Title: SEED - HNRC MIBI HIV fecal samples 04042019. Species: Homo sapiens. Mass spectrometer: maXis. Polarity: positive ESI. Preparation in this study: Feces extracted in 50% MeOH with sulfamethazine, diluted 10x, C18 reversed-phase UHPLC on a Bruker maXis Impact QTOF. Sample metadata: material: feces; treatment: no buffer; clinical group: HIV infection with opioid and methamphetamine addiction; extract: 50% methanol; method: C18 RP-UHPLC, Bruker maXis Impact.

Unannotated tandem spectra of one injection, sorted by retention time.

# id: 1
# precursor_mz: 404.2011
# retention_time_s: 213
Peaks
• 404.202 (100.0)
• 110.069 (16.0)
• 240.102 (15.0)
• 349.182 (14.4)
• 230.118 (11.7)
• 277.091 (11.2)
• 401.182 (11.2)
• 279.130 (10.8)
• 261.128 (9.9)
• 303.135 (9.3)

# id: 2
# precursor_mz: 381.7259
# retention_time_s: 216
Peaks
• 308.026 (100.0)
• 266.107 (98.8)
• 218.096 (97.5)
• 321.123 (95.1)

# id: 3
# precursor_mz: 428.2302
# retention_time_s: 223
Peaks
• 428.229 (100.0)
• 168.080 (13.2)
• 130.108 (8.7)
• 133.087 (6.1)
• 303.099 (6.0)
• 129.099 (5.7)
• 389.202 (5.1)
• 169.087 (4.4)
• 425.734 (4.4)
• 180.099 (4.0)

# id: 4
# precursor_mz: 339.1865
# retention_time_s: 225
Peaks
• 168.080 (100.0)
• 169.085 (22.5)
• 217.071 (15.4)
• 144.100 (7.0)
• 128.069 (6.6)
• 104.033 (6.1)
• 174.075 (6.1)
• 167.072 (5.4)
• 117.070 (4.8)
• 86.093 (3.8)
• 187.077 (3.7)

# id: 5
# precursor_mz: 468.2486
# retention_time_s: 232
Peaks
• 344.171 (100.0)
• 343.162 (19.8)
• 345.173 (16.1)
• 285.159 (14.8)
• 468.244 (8.0)
• 272.144 (5.8)
• 346.179 (4.9)
• 169.085 (4.5)
• 168.098 (4.3)
• 286.139 (4.1)
• 344.125 (3.8)
• 211.127 (3.5)

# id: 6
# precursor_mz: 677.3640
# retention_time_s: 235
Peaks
• 677.364 (100.0)
• 674.355 (10.7)
• 674.861 (7.7)
• 168.081 (5.0)
• 133.086 (3.6)
• 534.309 (3.5)
• 675.358 (3.3)
• 481.259 (2.2)
• 393.206 (2.1)
• 305.159 (1.8)
• 131.073 (1.7)
• 307.165 (1.6)
• 155.070 (1.6)
• 89.060 (1.6)
• 137.058 (1.5)
• 349.184 (1.4)
• 228.132 (1.4)
• 301.157 (1.2)
• 166.086 (1.2)
• 652.851 (1.2)
• 217.102 (1.1)
• 169.085 (1.1)
• 287.148 (1.1)
• 609.309 (1.1)
• 419.222 (1.0)
• 544.291 (1.0)
• 363.214 (1.0)
• 482.270 (1.0)

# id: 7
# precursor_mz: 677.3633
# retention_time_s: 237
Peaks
• 677.366 (100.0)
• 133.084 (7.5)
• 674.862 (5.2)
• 674.356 (5.1)
• 89.060 (4.4)
• 156.084 (3.8)
• 168.080 (3.8)
• 437.234 (3.3)
• 155.074 (2.9)
• 261.131 (2.5)
• 526.295 (2.5)
• 177.110 (2.3)
• 258.107 (2.3)
• 120.078 (2.3)
• 243.122 (2.2)
• 375.191 (2.2)
• 86.094 (2.1)
• 652.344 (2.1)
• 675.357 (2.1)
• 394.209 (2.1)
• 393.208 (2.0)

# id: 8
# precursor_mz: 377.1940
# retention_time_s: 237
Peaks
• 168.080 (100.0)
• 144.102 (43.1)
• 184.075 (41.1)
• 130.084 (36.2)
• 169.086 (20.7)
• 152.069 (6.6)
• 167.078 (6.6)
• 185.081 (6.6)
• 161.056 (5.7)
• 177.051 (5.2)
• 135.046 (5.2)
• 101.095 (5.0)
• 162.056 (4.9)
• 343.163 (4.9)
• 170.093 (4.7)
• 134.061 (4.5)

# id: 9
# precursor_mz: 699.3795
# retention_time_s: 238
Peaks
• 699.378 (100.0)
• 696.872 (8.7)
• 696.374 (7.2)
• 437.238 (3.6)
• 481.258 (3.5)
• 133.083 (3.4)
• 697.373 (3.2)
• 525.291 (2.7)
• 644.003 (2.4)
• 305.161 (2.3)
• 331.172 (2.2)
• 349.185 (2.1)
• 177.111 (1.7)
• 217.108 (1.6)
• 393.206 (1.5)
• 197.129 (1.5)
• 697.312 (1.3)
• 343.119 (1.2)
• 593.315 (1.2)
• 180.102 (1.2)
• 551.217 (1.2)
• 547.266 (1.1)
• 261.129 (1.1)
• 375.201 (1.1)
• 697.874 (1.1)
• 138.090 (1.0)
• 569.320 (1.0)

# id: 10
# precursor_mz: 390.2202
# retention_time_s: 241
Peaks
• 168.080 (100.0)
• 200.128 (21.8)
• 169.084 (15.3)
• 144.101 (11.2)
• 164.105 (8.7)
• 201.129 (3.2)

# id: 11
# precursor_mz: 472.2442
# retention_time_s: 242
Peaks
• 180.101 (100.0)
• 345.144 (47.6)
• 303.170 (19.1)
• 347.160 (12.0)
• 181.104 (11.7)
• 168.081 (8.3)
• 346.148 (8.2)
• 168.064 (7.2)
• 136.076 (5.4)
• 162.089 (5.2)

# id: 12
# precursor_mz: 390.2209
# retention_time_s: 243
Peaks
• 168.079 (100.0)
• 167.073 (17.2)
• 169.086 (15.4)
• 200.126 (12.5)
• 144.100 (10.9)
• 127.051 (5.3)
